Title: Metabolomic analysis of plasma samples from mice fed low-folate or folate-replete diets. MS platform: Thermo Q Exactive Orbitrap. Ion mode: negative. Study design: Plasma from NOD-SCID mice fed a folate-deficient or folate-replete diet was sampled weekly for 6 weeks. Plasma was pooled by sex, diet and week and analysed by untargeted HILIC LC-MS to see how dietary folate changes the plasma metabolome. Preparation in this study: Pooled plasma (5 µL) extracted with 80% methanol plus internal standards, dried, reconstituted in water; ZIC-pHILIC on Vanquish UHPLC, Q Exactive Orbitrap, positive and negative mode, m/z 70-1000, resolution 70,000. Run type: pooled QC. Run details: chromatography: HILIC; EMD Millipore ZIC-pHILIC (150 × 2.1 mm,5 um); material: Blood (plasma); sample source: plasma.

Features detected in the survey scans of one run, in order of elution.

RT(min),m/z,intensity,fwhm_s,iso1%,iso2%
7.27,116.077,8.9e4,12,-,-
7.27,168.078,8.6e4,13,-,-
7.27,125.036,4.8e4,43,-,-
7.27,213.001,4.5e4,15,-,-
7.27,108.020,3.8e4,14,-,-
7.29,206.047,1.5e5,69,-,-
7.29,239.959,1.3e5,17,-,-
7.29,151.021,6.8e4,9,-,-
7.29,241.957,6.7e4,15,-,-
7.29,227.093,5.6e4,152,-,-
7.29,156.955,3.7e4,32,-,-
7.31,358.881,7.4e4,47,28,-
7.31,188.940,6.4e4,44,-,-
7.31,390.982,6.4e4,21,-,-
7.31,140.978,3.8e4,54,-,-
7.33,162.960,6.7e4,45,-,-
7.33,280.903,6.5e4,41,-,-
7.33,470.010,4.3e4,60,-,-
7.33,290.030,4.1e4,37,-,-
7.35,165.077,9.0e4,12,-,-
7.35,298.914,8.6e4,45,-,-
7.35,215.056,7.1e4,89,-,-
7.35,253.117,6.9e4,6,-,-
7.35,179.021,4.3e4,13,-,-
7.37,304.067,6.8e4,14,-,-
7.39,181.037,1.1e5,14,-,-
7.39,366.081,6.5e4,19,-,-
7.39,364.084,3.8e4,13,-,-
7.41,319.068,1.4e5,17,-,-
7.43,326.962,2.0e5,11,10,-
7.43,345.024,1.4e5,11,-,-
7.43,404.939,1.3e5,12,18,-
7.43,254.016,9.4e4,41,-,-
7.43,227.104,5.0e4,44,-,-
7.43,247.119,4.4e4,21,-,-
7.45,300.040,2.0e5,64,-,-
7.45,325.145,7.9e4,14,-,-
7.45,134.973,5.4e4,40,-,-
7.45,174.978,4.7e4,13,-,-
7.45,197.013,3.9e4,12,-,-
7.45,125.097,3.7e4,20,-,-
7.45,343.064,3.6e4,33,-,-
7.47,251.102,2.1e5,12,14,-
7.47,288.022,1.4e5,11,-,-
7.47,132.067,8.3e4,13,-,-
7.47,257.115,8.1e4,12,-,-
7.47,172.047,7.1e4,11,-,-
7.47,187.062,6.0e4,126,-,-
7.47,156.067,5.4e4,33,-,-
7.47,300.073,4.1e4,14,-,-
7.47,869.269,3.6e4,15,-,-
7.49,175.073,9.7e4,12,-,-
7.49,298.094,9.0e4,15,-,-
7.49,215.104,5.5e4,19,-,-
7.49,119.067,4.4e4,12,-,-
7.49,276.109,4.4e4,18,-,-
7.49,260.013,4.3e4,12,-,-
7.51,850.906,3.9e4,11,-,-
7.55,194.906,2.5e5,5,-,-
7.55,184.062,4.8e4,102,-,-
7.55,868.410,4.3e4,21,-,-
7.55,361.075,3.6e4,9,-,-
7.57,402.135,9.8e4,21,-,-
7.57,317.113,6.5e4,7,-,-
7.57,261.135,4.8e4,19,-,-
7.57,966.132,3.7e4,15,-,-
7.59,869.719,1.2e5,27,-,-
7.59,209.091,3.6e4,7,-,-
7.59,215.141,3.6e4,14,-,-
7.61,151.061,2.1e5,12,-,-
7.61,249.008,1.6e5,15,-,-
7.61,869.416,4.6e4,20,-,-
7.63,376.072,1.8e5,14,18,-
7.63,869.618,8.7e4,17,-,-
7.63,159.030,5.7e4,13,-,-
7.63,308.082,5.5e4,19,-,-
7.63,342.135,4.0e4,73,-,-
7.65,966.689,1.8e5,22,-,-
7.65,967.022,9.0e4,13,-,-
7.65,258.015,4.9e4,20,-,-
7.65,349.151,4.2e4,19,-,-
7.65,112.988,4.2e4,55,-,-
7.67,269.115,2.2e5,18,13,-
7.67,869.819,1.3e5,26,-,-
7.67,413.999,1.1e5,14,-,-
7.67,333.013,8.5e4,11,-,-
7.67,220.047,6.2e4,17,-,-
7.67,242.104,4.3e4,95,-,-
7.67,461.978,3.7e4,17,-,-
7.67,439.996,3.7e4,8,-,-
7.68,242.041,2.0e5,20,13,-
7.68,405.105,1.8e5,14,21,-
7.68,966.912,1.3e5,27,-,-
7.68,966.244,1.3e5,24,-,-
7.68,215.093,9.7e4,47,-,-
7.68,276.932,9.4e4,85,-,-
7.68,269.000,8.5e4,14,-,-
7.68,302.136,7.6e4,18,-,-
7.68,870.219,6.9e4,21,-,-
7.68,869.518,6.8e4,22,151,-
7.68,392.147,6.2e4,12,-,-
7.68,427.087,5.4e4,13,-,-
7.68,260.039,5.0e4,19,-,-
7.68,276.800,4.5e4,143,-,-
7.68,401.157,4.0e4,21,-,-
7.68,870.419,3.9e4,12,-,-
7.68,311.114,3.8e4,25,-,-
7.70,287.125,3.6e5,18,16,-
7.70,173.009,2.3e5,25,-,-
7.70,217.120,1.7e5,12,-,-
7.70,432.010,1.5e5,14,25,-
7.70,409.124,1.2e5,11,-,-
7.70,415.132,1.2e5,12,-,-
7.70,795.241,8.8e4,13,63,-
7.70,271.094,8.0e4,18,-,-
7.70,604.240,5.9e4,12,-,-
7.70,234.922,5.3e4,12,-,-
7.70,243.088,5.2e4,60,-,-
7.70,442.037,4.5e4,12,-,-
7.70,384.001,4.3e4,17,-,-
7.70,336.022,3.8e4,14,-,-
7.70,113.061,3.6e4,60,-,-
7.70,138.023,3.6e4,7,-,-
7.72,189.091,2.8e5,13,-,-
7.72,142.999,2.5e5,25,-,-
7.72,163.040,2.3e5,13,-,-
7.72,966.466,2.1e5,14,101,-
7.72,399.097,2.1e5,12,25,-
7.72,401.182,2.0e5,15,-,-
7.72,119.035,1.7e5,17,-,-
7.72,966.355,1.3e5,28,-,-
7.72,403.177,1.2e5,13,-,-
7.72,119.050,1.1e5,11,-,-
7.72,218.023,1.1e5,18,-,-
7.72,594.212,9.8e4,12,32,61
7.72,289.105,9.0e4,26,-,-
7.72,586.181,6.4e4,9,-,-
7.72,172.071,6.1e4,14,-,-
7.72,362.019,6.0e4,11,-,-
7.72,372.094,5.9e4,14,-,-
7.72,421.080,5.6e4,15,-,-
7.72,342.044,5.4e4,13,-,-
7.72,361.141,4.3e4,6,-,-
7.72,239.093,3.7e4,58,-,-
7.72,341.162,3.7e4,17,-,-
7.72,868.550,3.7e4,14,-,-
7.72,431.106,3.6e4,12,-,-
7.72,245.115,3.6e4,36,-,-
7.74,168.078,3.3e5,14,8,-
7.74,212.076,2.7e5,17,18,-
7.74,966.577,2.4e5,31,-,-
7.74,208.993,2.0e5,12,-,-
7.74,369.111,8.0e4,19,-,-
7.74,310.903,7.9e4,55,-,-
7.74,180.074,6.6e4,15,-,-
7.74,285.974,6.1e4,12,-,-
7.74,238.058,4.3e4,17,-,-
7.74,342.168,3.9e4,26,-,-
7.76,286.971,1.9e5,12,-,-
7.76,870.119,1.2e5,9,-,-
7.76,869.919,1.1e5,32,-,-
7.76,233.925,7.8e4,34,-,-
7.76,252.069,6.8e4,18,-,-
7.76,155.002,6.4e4,13,-,-
7.76,253.020,6.1e4,17,-,-
7.76,302.056,5.4e4,13,-,-
7.76,363.056,5.1e4,12,-,-
7.76,207.997,5.0e4,11,-,-
7.76,88.040,4.4e4,18,-,-
7.76,870.319,4.3e4,11,-,-
7.76,364.949,4.0e4,12,-,-
7.78,217.109,8.4e4,18,-,-
7.78,304.981,7.2e4,12,-,-
7.78,308.013,6.1e4,22,-,-
7.78,386.183,4.0e4,49,-,-
7.78,967.245,3.6e4,12,-,-
7.80,212.024,4.7e5,13,-,-
7.80,360.124,1.4e5,32,-,-
7.80,413.137,5.3e4,22,-,-
7.80,968.467,3.8e4,20,-,-
7.82,324.073,1.8e5,18,16,-
7.82,94.983,6.8e4,14,-,-
7.84,341.173,1.2e5,12,-,-
7.86,125.900,4.1e5,81,-,-
7.86,326.063,4.2e4,10,-,-
7.88,304.081,4.0e4,10,-,-
7.90,159.078,1.2e5,14,-,-
7.90,193.072,6.1e4,11,-,-
7.90,363.155,4.1e4,8,-,-
7.92,219.051,3.4e5,15,9,-
7.92,246.099,9.0e4,13,-,-
7.92,216.088,8.5e4,14,-,-
7.92,290.068,5.6e4,12,-,-
7.92,160.098,4.3e4,11,-,-
7.94,101.025,4.0e5,12,-,-
7.94,222.099,2.5e5,12,11,-
7.94,158.119,6.5e4,11,-,-
7.94,141.017,5.5e4,12,-,-
7.94,327.160,4.6e4,12,-,-
7.94,83.014,4.1e4,37,-,-
7.94,190.036,4.1e4,59,-,-
7.94,225.039,3.8e4,7,-,-
7.96,216.099,1.4e5,15,-,-
7.98,206.031,5.5e4,31,-,-
7.98,283.069,5.0e4,18,-,-
7.98,116.035,4.6e4,26,-,-
7.98,278.071,3.9e4,18,-,-
8.00,167.014,6.7e4,14,-,-
8.04,343.115,7.0e4,12,-,-
8.04,229.049,5.1e4,12,-,-
8.04,299.069,5.0e4,11,-,-
8.06,242.115,2.3e5,19,12,22
8.06,360.012,1.8e5,15,-,-
8.06,282.034,9.4e4,14,-,-
8.06,225.088,4.7e4,17,-,-
8.06,377.143,3.6e4,36,-,-
8.08,283.030,3.7e5,15,6,-
8.08,313.068,2.0e5,13,13,-
8.08,438.985,1.6e5,14,17,-
8.08,215.033,1.5e5,14,-,-
8.08,159.067,4.3e4,104,-,-
8.10,251.078,1.5e5,10,-,-
8.10,113.025,1.5e5,14,-,-
8.10,366.110,1.3e5,11,-,-
8.12,194.940,9.5e4,32,-,-
8.12,177.077,7.0e4,13,-,-
8.12,217.030,5.1e4,13,-,-
8.12,148.991,4.9e4,13,-,-
8.12,153.017,4.6e4,15,-,-
8.12,217.072,3.9e4,102,-,-
8.14,132.030,3.0e5,17,-,-
8.14,301.105,1.3e5,12,-,-
8.14,137.987,7.8e4,14,-,-
8.14,201.125,6.8e4,11,-,-
8.14,347.059,6.2e4,12,-,-
8.14,175.073,4.2e4,18,-,-
8.14,268.071,3.7e4,31,-,-
8.14,239.104,3.6e4,18,-,-
8.16,203.093,1.5e5,11,-,-
8.16,342.120,1.1e5,11,-,-
8.16,195.075,9.5e4,12,-,-
8.16,276.055,8.4e4,12,-,-
8.16,162.960,6.8e4,32,-,-
8.16,146.083,6.3e4,30,-,-
8.16,228.932,4.8e4,21,-,-
8.16,171.078,4.0e4,19,-,-
8.16,312.012,4.0e4,24,-,-
8.18,220.083,7.4e4,11,-,-
8.18,114.020,5.2e4,21,-,-
8.20,102.056,1.4e5,19,-,-
8.20,204.914,4.9e4,21,-,-
8.22,338.005,1.9e5,9,-,-
8.22,175.062,1.8e5,14,-,-
8.22,292.892,1.1e5,57,-,-
8.22,327.057,7.3e4,13,-,-
8.22,204.031,7.0e4,18,-,-
8.22,74.994,6.2e4,50,-,-
8.22,188.940,5.7e4,34,-,-
8.22,180.959,5.1e4,23,-,-
8.22,134.973,4.5e4,31,-,-
8.22,320.896,3.9e4,31,-,-
8.24,287.052,3.9e5,12,11,-
8.24,111.020,1.5e5,13,-,-
8.24,386.973,7.1e4,9,-,-
8.24,344.103,5.8e4,12,-,-
8.24,166.035,4.9e4,7,-,-
8.24,329.125,4.7e4,73,-,-
8.24,134.961,4.3e4,36,-,-
8.24,242.067,3.7e4,8,-,-
8.26,266.918,6.8e4,7,-,-
8.26,186.021,4.8e4,12,-,-
8.26,140.966,4.3e4,32,-,-
8.28,264.920,7.4e4,11,-,-
8.28,396.972,7.3e4,8,-,-
8.28,100.040,4.0e4,13,-,-
8.30,157.087,5.4e4,165,-,-
8.30,307.036,4.2e4,7,-,-
8.32,194.906,1.6e5,17,-,-
8.32,140.072,1.2e5,135,-,-
8.32,167.027,1.0e5,16,-,-
8.32,255.954,9.6e4,8,-,-
8.32,166.964,8.6e4,15,-,-
8.32,152.996,7.8e4,11,-,-
8.32,807.473,7.4e4,18,-,-
8.32,246.994,6.8e4,8,-,-
8.32,167.031,6.6e4,13,-,-
8.32,229.072,6.4e4,32,-,-
8.32,272.884,5.4e4,5,-,-
8.32,987.248,4.4e4,9,-,-
8.32,287.125,4.2e4,9,-,-
8.32,341.147,4.0e4,15,-,-
8.32,267.097,4.0e4,9,-,-
8.34,173.082,3.6e5,9,-,-
8.34,182.032,2.1e5,11,-,-
8.34,359.049,1.3e5,9,-,-
8.34,338.052,1.2e5,13,-,-
8.34,359.099,6.7e4,13,-,-
8.34,233.103,5.6e4,12,-,-
8.34,356.066,3.8e4,11,-,-
8.34,201.052,3.7e4,6,-,-
8.34,183.016,3.6e4,6,-,-
8.34,448.932,3.6e4,7,-,-
8.36,168.019,4.4e5,12,5,6
8.36,357.032,4.0e5,7,10,-
8.36,166.014,4.0e5,9,-,-
8.36,195.051,2.6e5,13,-,-
8.36,124.015,1.5e5,12,-,-
8.36,249.782,1.5e5,7,-,-
8.36,346.163,1.4e5,27,-,-
8.36,807.019,1.2e5,16,-,-
8.36,247.784,9.8e4,5,-,-
8.36,251.780,8.1e4,7,-,-
8.36,887.721,7.7e4,12,-,-
8.36,173.046,7.4e4,142,-,-
8.36,133.014,7.4e4,16,-,-
8.36,207.001,7.3e4,9,-,-
8.36,310.868,4.7e4,5,-,-
8.36,379.014,4.6e4,5,-,-
8.36,204.977,4.5e4,8,-,-
8.36,444.960,3.9e4,11,-,-
8.36,294.968,3.7e4,6,-,-
8.38,167.852,4.6e5,8,-,-
8.38,171.848,1.9e5,8,-,-
8.38,807.201,1.2e5,11,-,-
8.38,258.782,1.1e5,8,-,-
8.38,413.072,1.1e5,8,-,-
8.38,888.123,1.1e5,18,-,-
8.38,165.006,6.7e4,11,-,-
8.38,331.054,6.3e4,8,-,-
8.38,369.030,5.9e4,7,-,-
8.38,160.850,5.3e4,7,-,-
8.38,987.025,5.1e4,18,-,-
8.38,139.026,4.9e4,8,-,-
8.38,256.784,4.8e4,6,-,-
8.38,207.051,4.7e4,9,-,-
8.38,363.023,3.8e4,11,-,-
8.38,347.085,3.6e4,8,-,-
8.40,267.748,2.3e5,8,-,-
8.40,347.048,1.9e5,8,-,-
8.40,211.002,1.7e5,8,-,-
8.40,177.041,1.2e5,21,-,-
8.40,888.022,1.1e5,15,-,-
8.40,887.822,1.1e5,12,-,-
8.40,332.126,1.1e5,12,-,-
8.40,103.004,9.0e4,12,-,-
8.40,378.110,8.2e4,12,-,-
8.40,346.081,7.8e4,9,-,-
8.40,260.781,7.5e4,6,-,-
8.40,888.423,6.4e4,14,-,-
8.40,135.024,5.1e4,8,-,-
8.40,351.658,4.5e4,11,-,-
8.40,167.033,4.0e4,9,-,-
8.40,313.696,3.7e4,5,-,-
8.42,303.059,4.5e5,7,10,-
8.42,163.025,2.2e5,12,-,-
8.42,269.746,1.8e5,7,-,-
8.42,265.750,1.1e5,8,-,-
8.42,807.292,1.0e5,23,-,-
8.42,149.046,9.7e4,16,-,-
8.42,333.069,8.5e4,7,-,-
8.42,352.656,8.3e4,12,-,-
8.42,739.932,6.5e4,12,-,-
8.42,333.996,6.1e4,11,-,-
8.42,350.657,6.1e4,11,-,-
8.42,306.707,5.9e4,11,-,-
8.42,271.744,5.9e4,6,-,-
8.42,354.655,5.8e4,11,-,-
8.42,308.996,5.5e4,24,-,-
8.42,284.983,4.8e4,8,-,-
8.42,94.984,3.6e4,20,-,-
8.43,181.072,3.8e5,12,-,-
8.43,316.982,3.6e5,11,13,-
8.43,220.767,2.8e5,9,-,-
8.43,334.992,2.2e5,12,15,-
8.43,337.064,2.1e5,7,-,-
8.43,97.004,2.0e5,12,-,-
8.43,368.125,1.9e5,9,-,-
8.43,322.083,1.9e5,12,-,-
8.43,96.978,1.7e5,416,-,-
8.43,191.056,1.7e5,14,-,-
8.43,226.761,1.5e5,9,-,-
8.43,325.041,1.0e5,9,-,-
8.43,888.222,9.3e4,19,-,-
8.43,324.099,9.1e4,8,-,-
8.43,394.959,7.4e4,9,-,-
8.43,227.794,7.4e4,7,-,-
8.43,548.151,6.2e4,5,-,-
8.43,154.018,5.1e4,15,-,-
8.43,986.466,4.9e4,12,181,-
8.43,353.090,4.5e4,6,-,-
8.43,299.013,4.1e4,6,-,-
8.43,304.708,3.9e4,11,-,-
8.45,325.095,3.3e5,8,-,-
8.45,248.946,2.2e5,12,-,-
8.45,238.008,1.5e5,15,-,-
8.45,179.019,1.2e5,11,-,-
8.45,986.691,1.2e5,18,-,-
8.45,315.985,1.0e5,12,-,-
8.45,986.914,1.0e5,7,-,-
8.45,315.056,9.7e4,7,-,-
